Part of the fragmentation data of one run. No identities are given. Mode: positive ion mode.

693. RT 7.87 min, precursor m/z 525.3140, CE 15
LARGE [10-100%]	525.3135
SMALL [0-10%]	518.1041; 507.3111; 505.2821; 491.2936; 489.8325; 445.5165; 442.7800; 427.3674; 425.2452; 417.7276; 407.0205; 329.0091; 230.8749; 158.0622; 147.0437; 145.0153; 73.0286

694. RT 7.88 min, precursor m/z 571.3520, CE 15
LARGE [10-100%]	571.3533
SMALL [0-10%]	565.4959; 554.3062; 550.4341; 549.9739; 535.9949; 532.2261; 531.9603; 530.1945; 526.3246; 502.2923; 497.1639; 494.4678; 451.2558; 347.0753; 336.7061; 194.1051; 89.0597

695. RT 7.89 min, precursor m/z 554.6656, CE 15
LARGE [10-100%]	554.6725; 554.6594; 548.0328; 544.8121; 534.6443; 527.8215; 527.3262; 527.3190; 520.3224; 519.3035; 512.5994; 347.8547; 337.2181; 212.9780
SMALL [0-10%]	496.3009; 353.1412; 314.7675; 110.0681

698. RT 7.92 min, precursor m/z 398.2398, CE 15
LARGE [10-100%]	398.2432; 398.2343; 332.1192; 328.3346; 314.6576; 298.1326; 153.9091; 140.1654
SMALL [0-10%]	387.3924; 360.9052; 319.2176; 306.9098; 280.8288; 264.2695; 261.1767; 239.1795; 195.9427; 153.0217

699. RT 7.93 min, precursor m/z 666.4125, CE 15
LARGE [10-100%]	666.4128
SMALL [0-10%]	651.1383; 631.3881; 628.2624; 588.9756; 510.7316; 509.1639; 498.9482; 467.5677; 426.7715; 319.9641; 288.1479; 227.1242

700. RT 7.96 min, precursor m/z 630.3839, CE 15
LARGE [10-100%]	630.3832
SMALL [0-10%]	623.3613; 616.9010; 604.0332; 602.1407; 600.3712; 594.7829; 593.8564; 593.3704; 589.3458; 574.6843; 567.5709; 559.0255; 529.2980; 521.2849; 400.0359; 286.1689; 244.0145

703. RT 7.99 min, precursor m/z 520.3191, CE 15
LARGE [10-100%]	520.3200
SMALL [0-10%]	506.3053; 498.2848; 495.8062; 479.4267; 405.6914; 336.3835; 285.1376; 281.1541; 226.7488; 212.8688; 195.9427; 158.8173; 94.8717; 67.0208; 64.0819; 59.8918; 52.9639

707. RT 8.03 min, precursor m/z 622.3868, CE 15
LARGE [10-100%]	622.3884
SMALL [0-10%]	607.9567; 606.1294; 600.3434; 600.1186; 599.0341; 584.0089; 582.0222; 556.3124; 540.0249; 460.8459; 412.7665; 300.9456; 195.1237; 144.8169; 129.1028; 123.8425; 89.0614

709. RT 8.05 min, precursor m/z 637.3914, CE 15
LARGE [10-100%]	637.3920
SMALL [0-10%]	89.0766

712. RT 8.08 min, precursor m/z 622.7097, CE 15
LARGE [10-100%]	622.7070; 605.6074; 132.1617; 108.9982; 102.0465
SMALL [0-10%]	608.3528; 601.3505; 596.7975; 593.7018; 578.5635; 569.3487; 549.6624; 433.2591; 283.1868; 281.0673; 159.0359; 94.9515; 89.0594

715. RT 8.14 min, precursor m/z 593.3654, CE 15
LARGE [10-100%]	593.3648
SMALL [0-10%]	593.6938; 593.3315; 593.0242

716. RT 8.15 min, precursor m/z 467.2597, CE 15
LARGE [10-100%]	467.2607; 184.0739
SMALL [0-10%]	462.9963; 461.2768; 459.8257; 438.2657; 432.1574; 431.7201; 430.6996; 423.0466; 357.2274; 342.7637; 291.1008; 285.2406; 239.1297; 185.0734; 125.0006; 86.0614

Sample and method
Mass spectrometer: Waters SYNAPT G2-S
